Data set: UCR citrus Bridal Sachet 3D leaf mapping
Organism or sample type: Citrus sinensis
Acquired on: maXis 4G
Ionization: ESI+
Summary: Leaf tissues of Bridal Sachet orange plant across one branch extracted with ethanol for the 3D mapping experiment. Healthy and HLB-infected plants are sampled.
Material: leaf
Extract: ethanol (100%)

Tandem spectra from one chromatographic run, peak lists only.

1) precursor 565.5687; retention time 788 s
mz_values = [281.300, 282.280, 283.284, 284.288, 299.309, 300.311, 309.327, 310.266, 310.313, 311.313, 311.352, 327.340, 328.350, 565.572]
intensity_values = [132, 751, 209, 75, 94, 123, 162, 45, 1000, 186, 44, 127, 43, 823]

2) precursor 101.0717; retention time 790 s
mz_values = [98.007, 101.073]
intensity_values = [81, 1000]

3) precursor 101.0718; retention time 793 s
mz_values = [98.007, 101.072]
intensity_values = [172, 1000]

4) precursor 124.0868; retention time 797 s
mz_values = [82.947, 124.086]
intensity_values = [19, 1000]

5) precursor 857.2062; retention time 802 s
mz_values = [300.055, 355.073, 372.101, 373.108, 374.117, 375.095, 448.118, 855.207, 857.206]
intensity_values = [35, 32, 37, 39, 34, 37, 32, 1000, 775]

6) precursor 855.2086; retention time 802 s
mz_values = [225.040, 297.086, 299.062, 355.069, 356.073, 357.066, 360.029, 371.099, 372.100, 373.099, 430.094, 445.123, 446.120, 855.210]
intensity_values = [54, 49, 53, 86, 68, 59, 49, 117, 66, 75, 49, 43, 46, 1000]

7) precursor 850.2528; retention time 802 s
mz_values = [223.063, 225.043, 285.011, 297.082, 299.062, 300.061, 355.073, 357.067, 359.027, 371.101, 372.105, 373.102, 429.090, 445.120]
intensity_values = [651, 356, 517, 196, 656, 196, 838, 300, 398, 1000, 382, 171, 258, 364]

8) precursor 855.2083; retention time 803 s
mz_values = [223.065, 225.044, 299.059, 300.063, 355.070, 356.071, 357.066, 371.100, 372.103, 373.098, 445.123, 446.126, 447.118, 855.206]
intensity_values = [45, 43, 69, 51, 116, 66, 44, 71, 54, 66, 68, 57, 46, 1000]

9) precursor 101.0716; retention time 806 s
mz_values = [89.005, 101.071]
intensity_values = [93, 1000]

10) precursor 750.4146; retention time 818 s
mz_values = [219.094, 331.146, 387.211, 463.178, 471.145, 693.345, 694.358, 695.352, 709.379, 710.389, 710.445, 711.031, 711.381, 712.387]
intensity_values = [44, 39, 37, 30, 53, 72, 155, 58, 1000, 456, 34, 38, 326, 231]

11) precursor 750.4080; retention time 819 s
mz_values = [147.115, 219.092, 237.100, 329.168, 335.067, 487.178, 489.154, 653.318, 693.356, 694.355, 709.380, 710.386, 711.383, 712.385]
intensity_values = [68, 92, 60, 44, 51, 92, 62, 65, 246, 56, 1000, 400, 490, 178]

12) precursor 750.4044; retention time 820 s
mz_values = [219.091, 237.099, 331.144, 471.154, 487.176, 693.346, 694.349, 695.352, 709.380, 709.616, 710.383, 711.379, 712.378, 713.390]
intensity_values = [43, 43, 63, 57, 46, 227, 42, 116, 1000, 60, 609, 386, 138, 40]

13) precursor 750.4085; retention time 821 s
mz_values = [693.347, 695.359, 709.378, 710.383, 711.378, 712.382, 713.390]
intensity_values = [77, 42, 1000, 318, 322, 118, 34]

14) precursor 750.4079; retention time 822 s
mz_values = [219.092, 331.148, 693.357, 694.348, 695.350, 709.382, 710.382, 711.379, 712.377, 750.407]
intensity_values = [53, 44, 148, 78, 41, 1000, 327, 405, 123, 31]

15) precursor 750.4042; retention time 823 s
mz_values = [317.041, 637.282, 693.350, 695.351, 709.379, 710.385, 711.379, 712.377]
intensity_values = [35, 30, 86, 47, 1000, 403, 577, 132]

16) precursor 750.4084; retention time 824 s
mz_values = [331.145, 387.213, 473.148, 521.220, 631.440, 637.296, 693.348, 695.353, 709.384, 710.327, 710.385, 711.382, 712.381, 714.380]
intensity_values = [43, 102, 50, 61, 72, 41, 193, 81, 1000, 85, 454, 562, 282, 42]

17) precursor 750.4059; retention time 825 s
mz_values = [191.149, 219.102, 301.011, 471.146, 472.165, 487.174, 693.346, 694.342, 695.341, 709.379, 710.383, 710.467, 711.381, 712.381]
intensity_values = [87, 78, 65, 123, 83, 88, 186, 68, 181, 1000, 541, 58, 484, 235]

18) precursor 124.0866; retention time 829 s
mz_values = [83.063, 124.086]
intensity_values = [19, 1000]

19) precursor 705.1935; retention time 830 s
mz_values = [173.031, 198.006, 210.015, 226.037, 249.003, 287.002, 297.091, 300.063, 357.084, 358.074, 361.024, 371.117, 372.103, 705.187]
intensity_values = [80, 90, 100, 102, 80, 102, 102, 95, 100, 80, 187, 117, 145, 1000]

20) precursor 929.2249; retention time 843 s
mz_values = [225.043, 299.068, 355.069, 357.070, 360.032, 371.101, 372.108, 373.095, 374.106, 375.076, 429.092, 431.090, 446.109, 929.226]
intensity_values = [75, 105, 59, 48, 58, 42, 77, 145, 67, 42, 46, 60, 42, 1000]

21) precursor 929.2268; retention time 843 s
mz_values = [227.023, 299.064, 300.061, 301.061, 355.071, 356.069, 357.069, 371.103, 372.107, 374.097, 429.093, 445.129, 447.122, 929.222]
intensity_values = [46, 86, 50, 55, 70, 78, 78, 134, 75, 47, 45, 47, 112, 1000]

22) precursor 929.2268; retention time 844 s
mz_values = [223.064, 225.037, 285.008, 299.059, 355.077, 356.080, 357.061, 359.027, 371.106, 372.107, 445.117, 446.122, 447.109, 929.223]
intensity_values = [45, 58, 90, 79, 146, 68, 69, 52, 96, 53, 49, 63, 69, 1000]

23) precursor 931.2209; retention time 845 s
mz_values = [195.967, 273.907, 287.004, 305.007, 355.068, 356.047, 361.036, 374.093, 385.039, 447.847, 604.770, 929.143, 929.229, 931.227]
intensity_values = [70, 53, 58, 55, 58, 70, 51, 60, 51, 53, 58, 77, 1000, 463]

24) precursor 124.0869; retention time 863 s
mz_values = [80.055, 124.088]
intensity_values = [31, 1000]

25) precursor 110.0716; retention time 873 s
mz_values = [97.424, 99.513, 108.517, 110.073]
intensity_values = [72, 121, 121, 1000]

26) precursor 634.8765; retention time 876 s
mz_values = [90.978, 158.961, 179.969, 226.950, 235.965, 246.067, 291.919, 362.933, 404.907, 415.105, 430.915, 478.952, 498.899, 566.892]
intensity_values = [156, 312, 78, 1000, 86, 78, 78, 338, 78, 89, 305, 86, 178, 104]

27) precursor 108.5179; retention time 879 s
mz_values = [88.004, 97.009, 98.015]
intensity_values = [72, 147, 1000]

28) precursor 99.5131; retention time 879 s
mz_values = [74.939, 88.006, 89.000, 92.949, 97.011, 98.007]
intensity_values = [64, 654, 115, 76, 1000, 387]

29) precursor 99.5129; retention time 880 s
mz_values = [75.928, 88.005, 89.001, 96.010, 97.010, 98.008]
intensity_values = [39, 425, 152, 32, 1000, 202]

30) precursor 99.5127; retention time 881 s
mz_values = [77.998, 79.005, 83.996, 87.005, 88.005, 89.000, 89.007, 90.942, 96.011, 97.010, 97.028, 98.008]
intensity_values = [65, 75, 52, 150, 651, 50, 69, 33, 121, 1000, 136, 353]

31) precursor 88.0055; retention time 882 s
mz_values = [78.001, 85.006, 86.007]
intensity_values = [529, 333, 1000]

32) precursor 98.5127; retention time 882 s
mz_values = [77.022, 78.005, 79.021, 87.005, 88.009, 88.023, 90.949, 95.015, 96.010, 97.009]
intensity_values = [86, 92, 104, 562, 69, 153, 63, 182, 1000, 409]

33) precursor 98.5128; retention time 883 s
mz_values = [78.001, 87.005, 88.004, 88.026, 95.014, 96.010, 96.078, 97.010]
intensity_values = [51, 843, 210, 99, 139, 1000, 99, 82]

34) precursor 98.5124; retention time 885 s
mz_values = [77.999, 79.000, 83.996, 86.006, 87.005, 88.023, 88.969, 89.920, 90.948, 91.950, 95.011, 96.010, 96.135, 97.010]
intensity_values = [126, 50, 50, 118, 977, 54, 50, 41, 81, 36, 115, 1000, 66, 138]

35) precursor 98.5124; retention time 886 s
mz_values = [79.000, 79.019, 86.006, 87.005, 88.025, 88.094, 89.880, 96.010, 97.010]
intensity_values = [56, 47, 64, 994, 60, 51, 37, 1000, 116]

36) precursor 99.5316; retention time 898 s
mz_values = [77.997, 86.007, 87.005, 90.946, 95.011, 96.010, 97.009, 97.953]
intensity_values = [75, 38, 1000, 73, 45, 417, 89, 35]

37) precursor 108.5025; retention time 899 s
mz_values = [77.998, 79.000, 81.944, 82.997, 86.008, 87.006, 90.949, 96.010, 97.010, 98.015, 99.949, 105.014, 106.016]
intensity_values = [54, 33, 41, 81, 59, 1000, 63, 588, 94, 35, 238, 60, 115]

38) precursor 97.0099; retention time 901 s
mz_values = [78.000, 86.007, 87.006, 88.004, 90.949, 97.011]
intensity_values = [133, 90, 1000, 68, 74, 133]

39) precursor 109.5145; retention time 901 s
mz_values = [78.001, 86.008, 87.004, 88.006, 90.004, 90.947, 96.010, 97.010, 98.009, 98.946, 99.948, 106.013, 107.013]
intensity_values = [82, 105, 1000, 138, 31, 44, 749, 238, 84, 39, 157, 106, 48]
